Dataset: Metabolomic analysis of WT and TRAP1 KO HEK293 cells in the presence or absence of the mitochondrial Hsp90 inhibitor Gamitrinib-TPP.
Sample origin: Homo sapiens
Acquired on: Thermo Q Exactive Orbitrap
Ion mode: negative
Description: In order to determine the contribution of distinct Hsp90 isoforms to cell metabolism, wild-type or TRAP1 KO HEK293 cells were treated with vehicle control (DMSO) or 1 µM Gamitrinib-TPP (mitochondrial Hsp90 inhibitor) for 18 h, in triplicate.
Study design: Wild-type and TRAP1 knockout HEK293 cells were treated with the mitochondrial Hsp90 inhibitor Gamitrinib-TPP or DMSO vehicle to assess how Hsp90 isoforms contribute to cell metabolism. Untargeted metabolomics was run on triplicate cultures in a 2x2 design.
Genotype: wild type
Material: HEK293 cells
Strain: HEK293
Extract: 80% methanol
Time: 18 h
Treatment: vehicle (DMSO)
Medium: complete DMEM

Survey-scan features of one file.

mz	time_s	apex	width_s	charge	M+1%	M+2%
140.035	701	1.4e5	495	-	-	-
368.063	701	1.4e5	20	-	-	-
595.112	701	1.2e5	9	-	-	-
129.092	701	1.0e5	377	-	-	-
440.103	701	8.6e4	6	-	-	-
141.092	701	8.3e4	90	-	-	-
136.007	701	6.4e4	20	-	-	-
146.055	702	4.2e5	16	-	-	-
337.063	702	3.3e5	17	-	-	-
286.077	702	3.0e5	13	-	-	-
286.074	702	2.4e5	14	-	-	-
638.167	702	2.1e5	14	-	-	-
124.040	702	1.9e5	136	-	-	-
146.059	702	1.9e5	15	-	-	-
573.131	702	1.8e5	9	-	-	-
128.010	702	1.8e5	445	-	-	-
477.077	702	1.3e5	13	-	-	-
130.039	702	1.3e5	14	-	-	-
79.957	702	1.1e5	7	-	-	-
667.187	702	7.8e4	11	-	-	-
778.189	702	7.2e4	5	-	-	-
268.050	702	7.0e4	12	-	-	-
286.185	702	6.1e4	8	-	-	-
315.070	702	6.1e4	11	-	-	-
756.207	702	3.1e4	9	-	-	-
316.116	702	3.1e4	15	-	-	-
331.046	702	2.7e4	13	-	-	-
154.088	703	1.0e5	32	-	-	-
390.034	703	1.0e5	9	-	-	-
157.062	703	9.0e4	292	-	-	-
257.176	703	7.6e4	8	-	-	-
169.031	703	7.4e4	7	-	-	-
520.129	703	6.3e4	15	-	-	-
141.056	703	6.1e4	83	-	-	-
471.069	703	5.0e4	8	-	-	-
184.002	703	4.3e4	7	-	-	-
120.032	703	2.7e4	13	-	-	-
245.078	705	1.5e5	13	-	-	-
468.011	705	7.5e4	12	-	-	-
321.011	705	6.1e4	8	-	-	-
280.104	705	5.6e4	12	-	-	-
173.082	705	5.6e4	42	-	-	-
416.141	705	4.8e4	8	-	-	-
169.025	705	4.7e4	12	-	-	-
152.046	705	4.1e4	8	-	-	-
506.098	705	3.7e4	7	-	-	-
127.997	705	3.7e4	19	-	-	-
156.042	705	3.7e4	11	-	-	-
294.083	706	2.7e5	10	-	-	-
272.054	706	1.2e5	7	-	-	-
397.988	706	9.7e4	15	-	-	-
220.028	706	9.6e4	13	-	-	-
460.026	706	6.8e4	8	-	-	-
353.037	706	5.5e4	14	-	-	-
149.061	706	4.4e4	19	-	-	-
322.008	706	4.1e4	11	-	-	-
646.117	706	4.1e4	8	-	-	-
302.055	706	3.7e4	11	-	-	-
117.031	706	3.2e4	18	-	-	-
116.072	707	4.0e5	255	-	-	-
132.024	707	2.6e5	13	-	-	-
257.078	707	2.0e5	11	-	-	-
241.012	707	9.0e4	13	-	-	-
359.045	707	8.6e4	8	-	-	-
258.038	707	8.0e4	8	-	-	-
279.083	707	4.7e4	8	-	-	-
187.061	707	3.5e4	32	-	-	-
129.970	707	3.1e4	10	-	-	-
229.083	708	1.5e5	13	-	-	-
267.072	708	1.3e5	16	-	-	-
128.018	708	7.2e4	91	-	-	-
484.132	708	5.2e4	7	-	-	-
165.030	708	4.6e4	5	-	-	-
91.030	708	4.3e4	40	-	-	-
153.056	708	3.9e4	12	-	-	-
363.098	708	3.5e4	8	-	-	-
269.941	708	2.7e4	11	-	-	-
132.038	709	1.2e5	15	-	-	-
441.080	709	8.9e4	10	-	-	-
280.020	709	5.1e4	7	-	-	-
138.980	709	5.0e4	16	-	-	-
167.046	709	3.4e4	10	-	-	-
78.959	711	2.3e5	12	-	-	-
165.019	711	1.9e5	31	-	-	-
315.096	711	1.6e5	12	-	-	-
71.014	711	1.0e5	7	-	-	-
383.973	711	9.4e4	16	-	-	-
317.039	711	5.2e4	6	-	-	-
216.958	711	4.4e4	10	-	-	-
204.034	711	4.4e4	16	-	-	-
202.072	711	3.8e4	11	-	-	-
144.042	711	3.7e4	18	-	-	-
155.010	711	3.1e4	7	-	-	-
99.028	711	2.8e4	26	-	-	-
133.052	711	2.8e4	7	-	-	-
156.012	711	2.7e4	5	-	-	-
194.906	712	2.3e5	30	-	-	-
131.990	712	2.0e5	10	-	-	-
323.047	712	1.1e5	12	-	-	-
345.029	712	5.6e4	8	-	-	-
113.061	712	4.4e4	10	-	-	-
766.120	712	4.3e4	9	-	-	-
303.024	712	4.2e4	5	-	-	-
283.105	712	3.7e4	13	-	-	-
265.068	712	3.2e4	6	-	-	-
305.996	713	3.9e5	13	-	-	-
382.551	713	3.3e5	16	2	35	-
101.061	713	1.3e5	464	-	-	-
309.032	713	9.7e4	9	-	-	-
251.989	713	8.4e4	11	-	-	-
123.009	713	7.3e4	437	-	-	-
142.996	713	5.5e4	11	-	-	-
272.883	713	4.3e4	11	-	-	-
201.040	713	4.0e4	19	-	-	-
329.030	713	3.9e4	7	-	-	-
214.034	714	3.4e5	12	-	-	-
133.027	714	3.3e5	15	-	-	-
154.012	714	1.7e5	13	-	-	-
266.005	714	1.2e5	18	-	-	-
71.014	714	1.0e5	36	-	-	-
214.021	714	5.5e4	11	-	-	-
194.989	714	3.9e4	11	-	-	-
211.971	714	3.9e4	5	-	-	-
201.060	714	3.2e4	10	-	-	-
188.963	715	3.6e5	15	-	-	-
236.015	715	2.7e5	12	-	-	-
78.959	715	2.2e5	12	-	-	-
266.940	715	1.5e5	16	-	-	-
179.048	715	1.5e5	7	-	-	-
390.071	715	8.8e4	10	-	-	-
171.103	715	7.6e4	85	-	-	-
187.073	715	6.2e4	15	-	-	-
259.057	715	5.2e4	13	-	-	-
331.014	715	5.1e4	9	-	-	-
149.024	715	4.5e4	64	-	-	-
232.060	715	3.7e4	10	-	-	-
236.992	715	3.6e4	12	-	-	-
98.044	715	3.4e4	23	-	-	-
218.941	715	3.2e4	14	-	-	-
116.035	717	3.8e5	428	-	-	-
202.026	717	7.8e4	56	-	-	-
175.047	717	7.8e4	16	-	-	-
318.018	717	7.3e4	12	-	-	-
124.992	717	5.4e4	27	-	-	-
260.981	717	4.0e4	17	-	-	-
188.124	717	4.0e4	6	-	-	-
155.035	717	3.7e4	13	-	-	-
287.987	717	3.5e4	9	-	-	-
244.066	717	3.5e4	11	-	-	-
173.045	718	1.3e5	31	-	-	-
188.064	718	1.3e5	11	-	-	-
312.094	718	1.3e5	11	-	-	-
189.989	718	7.9e4	12	-	-	-
203.056	718	6.8e4	22	-	-	-
179.118	718	5.3e4	10	-	-	-
139.051	718	5.0e4	14	-	-	-
195.906	718	4.8e4	32	-	-	-
422.144	718	4.4e4	11	-	-	-
176.981	718	3.6e4	6	-	-	-
221.067	718	3.5e4	30	-	-	-
144.067	719	3.5e5	16	-	-	-
132.042	719	8.8e4	9	-	-	-
213.017	719	6.8e4	10	-	-	-
450.173	719	5.2e4	11	-	-	-
258.982	719	5.1e4	9	-	-	-
219.087	719	4.5e4	20	-	-	-
122.033	719	3.3e4	37	-	-	-
182.063	719	3.0e4	9	-	-	-
170.046	720	4.0e5	15	1	9	-
243.062	720	3.8e5	12	-	-	-
239.067	720	3.0e5	15	-	-	-
307.151	720	2.2e5	18	1	14	-
324.083	720	1.4e5	18	-	-	-
191.056	720	1.1e5	35	-	-	-
189.054	720	9.0e4	12	-	-	-
265.148	720	5.4e4	5	-	-	-
311.169	720	5.1e4	31	-	-	-
159.103	720	4.4e4	10	-	-	-
97.030	720	4.3e4	55	-	-	-
262.070	720	2.8e4	11	-	-	-
217.083	722	2.9e5	11	-	-	-
247.094	722	2.3e5	11	-	-	-
175.061	722	1.8e5	45	-	-	-
360.011	722	1.3e5	17	-	-	-
157.051	722	1.1e5	130	-	-	-
203.023	722	9.0e4	39	-	-	-
237.125	722	7.4e4	32	-	-	-
406.902	722	6.9e4	21	-	-	-
210.039	722	6.3e4	7	-	-	-
132.071	722	5.3e4	5	-	-	-
185.082	722	5.0e4	24	-	-	-
247.039	722	4.6e4	14	-	-	-
215.056	722	3.3e4	19	-	-	-
217.003	723	3.7e5	61	-	-	-
366.109	723	3.3e5	12	-	-	-
144.030	723	2.2e5	22	-	-	-
127.001	723	2.1e5	86	-	-	-
192.988	723	1.3e5	15	-	-	-
116.929	723	1.0e5	21	-	-	-
221.012	723	9.6e4	13	-	-	-
